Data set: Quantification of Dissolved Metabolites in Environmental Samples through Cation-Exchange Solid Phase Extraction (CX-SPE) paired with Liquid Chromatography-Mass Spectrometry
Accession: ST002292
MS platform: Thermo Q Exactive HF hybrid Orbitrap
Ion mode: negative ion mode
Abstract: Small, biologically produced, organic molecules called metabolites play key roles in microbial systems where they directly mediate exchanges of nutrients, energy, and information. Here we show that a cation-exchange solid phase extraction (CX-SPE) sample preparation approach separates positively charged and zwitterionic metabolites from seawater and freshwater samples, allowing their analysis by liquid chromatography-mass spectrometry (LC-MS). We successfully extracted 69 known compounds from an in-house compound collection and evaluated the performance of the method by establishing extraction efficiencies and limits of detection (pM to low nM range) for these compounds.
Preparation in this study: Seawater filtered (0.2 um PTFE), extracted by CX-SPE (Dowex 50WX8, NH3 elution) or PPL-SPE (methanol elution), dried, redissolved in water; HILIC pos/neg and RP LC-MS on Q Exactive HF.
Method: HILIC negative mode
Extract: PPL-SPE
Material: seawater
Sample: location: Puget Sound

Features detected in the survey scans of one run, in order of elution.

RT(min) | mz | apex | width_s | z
15.00 | 212.235 | 7.9e4 | 10 | -
15.02 | 158.934 | 2.6e5 | 61 | -
15.02 | 200.986 | 4.7e4 | 14 | -
15.03 | 96.008 | 8.9e4 | 64 | -
15.05 | 84.044 | 4.6e4 | 29 | -
15.05 | 119.043 | 4.0e4 | 19 | -
15.06 | 170.996 | 8.5e4 | 15 | -
15.06 | 227.070 | 5.6e4 | 15 | -
15.06 | 346.872 | 5.0e4 | 37 | -
15.08 | 224.906 | 1.8e5 | 49 | -
15.08 | 208.934 | 1.6e5 | 59 | -
15.08 | 141.000 | 1.5e5 | 18 | -
15.08 | 61.036 | 5.9e4 | 12 | -
15.10 | 109.941 | 6.1e4 | 47 | -
15.12 | 61.998 | 6.1e4 | 10 | -
15.13 | 235.953 | 6.6e4 | 32 | -
15.13 | 210.931 | 6.4e4 | 63 | -
15.15 | 132.867 | 5.4e4 | 56 | -
15.15 | 226.073 | 5.3e4 | 15 | -
15.15 | 197.083 | 4.4e4 | 22 | -
15.15 | 223.073 | 4.0e4 | 12 | -
15.17 | 264.899 | 1.1e5 | 43 | -
15.17 | 174.954 | 8.0e4 | 73 | -
15.17 | 286.912 | 5.3e4 | 31 | -
15.18 | 215.056 | 6.4e4 | 12 | -
15.20 | 93.033 | 1.2e5 | 13 | -
15.20 | 94.029 | 1.1e5 | 113 | -
15.20 | 137.046 | 7.1e4 | 18 | -
15.22 | 155.946 | 6.4e4 | 49 | -
15.22 | 125.899 | 5.2e4 | 12 | -
15.23 | 137.054 | 4.1e4 | 23 | -
15.25 | 61.008 | 4.0e4 | 12 | -
15.27 | 153.030 | 4.4e4 | 24 | -
15.28 | 61.017 | 2.0e5 | 10 | -
15.28 | 173.957 | 1.3e5 | 73 | -
15.32 | 205.073 | 6.5e4 | 13 | -
15.32 | 146.024 | 5.3e4 | 56 | -
15.33 | 139.006 | 6.7e4 | 32 | -
15.33 | 117.020 | 6.5e4 | 15 | -
15.37 | 61.003 | 5.6e4 | 13 | -
15.42 | 237.124 | 9.0e4 | 103 | -
15.43 | 256.928 | 5.5e4 | 13 | -
15.43 | 254.930 | 5.3e4 | 13 | -
15.45 | 61.115 | 1.1e5 | 9 | -
15.45 | 210.940 | 6.2e4 | 15 | -
15.45 | 206.046 | 5.8e4 | 59 | -
15.46 | 300.918 | 1.8e5 | 12 | -
15.46 | 298.920 | 1.7e5 | 12 | -
15.50 | 212.938 | 5.8e4 | 10 | -
15.51 | 189.040 | 2.4e5 | 12 | -
15.51 | 61.005 | 4.1e4 | 5 | -
15.53 | 61.027 | 7.1e4 | 37 | -
15.53 | 148.112 | 6.5e4 | 54 | -
15.53 | 93.019 | 5.4e4 | 15 | -
15.53 | 125.899 | 4.4e4 | 42 | -
15.53 | 134.864 | 4.3e4 | 57 | -
15.53 | 129.018 | 4.0e4 | 12 | -
15.55 | 141.000 | 1.4e5 | 17 | -
15.55 | 311.169 | 5.7e4 | 17 | -
15.56 | 312.012 | 4.6e4 | 42 | -
15.58 | 241.084 | 5.4e4 | 35 | -
15.59 | 173.008 | 4.4e4 | 13 | -
15.61 | 232.924 | 1.3e5 | 71 | -
15.61 | 141.000 | 1.2e5 | 5 | -
15.61 | 157.011 | 4.2e4 | 7 | -
15.63 | 159.893 | 9.3e4 | 22 | -
15.63 | 242.873 | 5.6e4 | 24 | -
15.64 | 93.008 | 2.2e5 | 38 | -
15.64 | 119.024 | 1.7e5 | 47 | -
15.64 | 212.018 | 6.8e4 | 28 | -
15.66 | 134.071 | 1.4e5 | 26 | -
15.66 | 160.892 | 8.1e4 | 25 | -
15.66 | 187.024 | 5.7e4 | 12 | -
15.66 | 158.892 | 5.1e4 | 26 | -
15.66 | 131.043 | 5.1e4 | 18 | -
15.66 | 220.084 | 4.8e4 | 11 | -
15.68 | 114.935 | 7.7e4 | 10 | -
15.69 | 156.894 | 7.9e4 | 21 | -
15.71 | 114.019 | 1.6e5 | 89 | -
15.71 | 141.000 | 1.4e5 | 43 | -
15.71 | 240.871 | 1.0e5 | 26 | -
15.71 | 238.870 | 1.0e5 | 20 | -
15.71 | 135.030 | 8.0e4 | 37 | -
15.71 | 117.020 | 6.5e4 | 24 | -
15.71 | 190.062 | 4.8e4 | 49 | -
15.71 | 144.019 | 4.3e4 | 26 | -
15.73 | 121.059 | 5.2e4 | 14 | -
15.73 | 164.895 | 4.8e4 | 25 | -
15.73 | 236.870 | 4.8e4 | 27 | -
15.73 | 170.046 | 4.0e4 | 21 | -
15.74 | 162.893 | 1.2e5 | 25 | -
15.76 | 175.024 | 2.8e5 | 12 | -
15.76 | 61.018 | 1.3e5 | 19 | -
15.76 | 162.078 | 1.0e5 | 11 | -
15.76 | 200.057 | 8.9e4 | 19 | -
15.76 | 234.872 | 7.9e4 | 22 | -
15.76 | 211.912 | 6.6e4 | 8 | -
15.76 | 61.028 | 5.7e4 | 9 | -
15.76 | 161.893 | 5.3e4 | 21 | -
15.76 | 218.068 | 5.0e4 | 42 | -
